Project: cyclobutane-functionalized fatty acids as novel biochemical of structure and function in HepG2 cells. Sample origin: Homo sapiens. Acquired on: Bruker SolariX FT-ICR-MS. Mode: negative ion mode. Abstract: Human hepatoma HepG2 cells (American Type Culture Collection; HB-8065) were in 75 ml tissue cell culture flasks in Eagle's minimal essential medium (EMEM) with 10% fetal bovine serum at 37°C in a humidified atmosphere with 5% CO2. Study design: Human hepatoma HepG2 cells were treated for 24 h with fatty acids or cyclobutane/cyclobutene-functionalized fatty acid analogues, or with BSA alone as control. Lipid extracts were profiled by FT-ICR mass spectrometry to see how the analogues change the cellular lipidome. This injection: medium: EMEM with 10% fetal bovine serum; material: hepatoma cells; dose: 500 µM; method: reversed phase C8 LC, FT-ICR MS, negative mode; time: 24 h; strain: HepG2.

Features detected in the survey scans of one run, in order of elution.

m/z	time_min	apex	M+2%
671.068	0.81	8.9e4	-
827.082	0.82	8.8e4	-
827.082	1.09	6.8e4	-
671.069	1.24	8.8e4	-
650.872	1.35	7.2e4	-
671.068	1.59	9.6e4	-
827.083	2.11	1.0e5	-
650.498	2.14	1.0e5	-
827.084	2.28	1.1e5	-
671.068	2.56	1.0e5	-
827.084	2.83	1.2e5	-
827.084	3.61	8.7e4	-
827.081	3.78	1.1e5	-
827.084	4.13	9.4e4	-
671.069	5.10	7.7e4	-
827.083	5.17	8.7e4	-
827.084	6.07	9.8e4	-
671.069	6.74	1.2e5	-
827.084	6.85	8.3e4	-
671.069	7.19	9.8e4	-
827.086	7.24	7.9e4	-
827.083	7.69	9.4e4	-
671.068	7.95	1.1e5	-
671.067	8.31	7.9e4	-
650.254	8.76	7.1e4	-
671.068	8.94	1.0e5	-
827.086	8.97	8.9e4	-
650.372	9.07	8.5e4	-
671.068	9.25	1.2e5	-
981.098	10.05	8.6e4	-
650.155	10.18	7.1e4	-
671.068	10.21	1.2e5	-
650.991	11.11	6.9e4	-
671.068	11.24	1.3e5	-
650.504	11.63	9.5e4	-
650.631	12.03	8.6e4	-
827.084	12.47	1.0e5	-
650.551	12.83	1.1e5	-
671.068	13.17	1.4e5	-
806.572	13.27	7.9e4	-
830.573	13.63	1.0e5	-
981.100	13.68	8.8e4	-
671.068	13.80	9.3e4	-
749.564	13.84	8.7e4	-
827.083	14.08	1.1e5	-
776.526	14.17	7.9e4	-
671.068	14.29	9.3e4	-
802.540	14.45	1.1e5	-
671.068	14.59	1.1e5	-
828.555	14.62	1.0e5	-
749.564	14.66	1.2e5	-
829.558	14.71	1.1e5	-
802.540	14.93	1.0e5	-
750.567	15.10	9.1e4	-
311.166	15.30	1.2e5	-
829.558	15.56	9.9e4	-
981.098	15.63	9.8e4	-
650.387	15.71	7.4e4	-
750.567	16.02	1.1e5	-
803.546	16.02	8.4e4	-
827.083	16.11	9.9e4	-
450.257	16.13	1.2e5	-
857.654	16.20	1.0e5	-
671.068	16.23	1.2e5	-
750.568	16.25	1.2e5	-
803.545	16.26	1.3e5	-
806.591	16.34	7.4e4	-
329.188	16.62	1.3e5	-
777.530	16.62	8.2e4	-
827.083	16.66	1.0e5	-
750.569	16.84	8.8e4	-
803.544	16.98	1.0e5	-
856.585	17.05	1.1e5	-
832.589	17.08	8.5e4	-
857.652	17.14	9.7e4	-
339.197	17.19	1.0e5	-
808.577	17.34	1.2e5	-
827.083	17.38	9.7e4	-
750.568	17.40	1.3e5	-
856.586	17.47	1.4e5	-
538.307	17.47	1.0e5	-
671.068	17.49	1.2e5	-
857.653	17.55	1.1e5	-
453.276	17.60	1.1e5	-
832.586	17.62	1.2e5	-
790.541	17.62	1.0e5	-
803.544	17.71	1.3e5	-
671.068	17.71	8.8e4	-
653.288	17.81	1.1e5	-
803.545	17.87	8.0e4	-
776.527	18.10	7.5e4	-
301.215	18.13	7.6e4	-
327.230	18.35	8.6e4	-
790.541	18.35	7.6e4	-
253.216	18.44	7.3e4	-
855.573	18.47	1.2e5	-
650.264	18.47	6.9e4	-
832.588	18.50	1.2e5	-
777.530	18.52	7.7e4	-
303.231	18.68	9.7e4	-
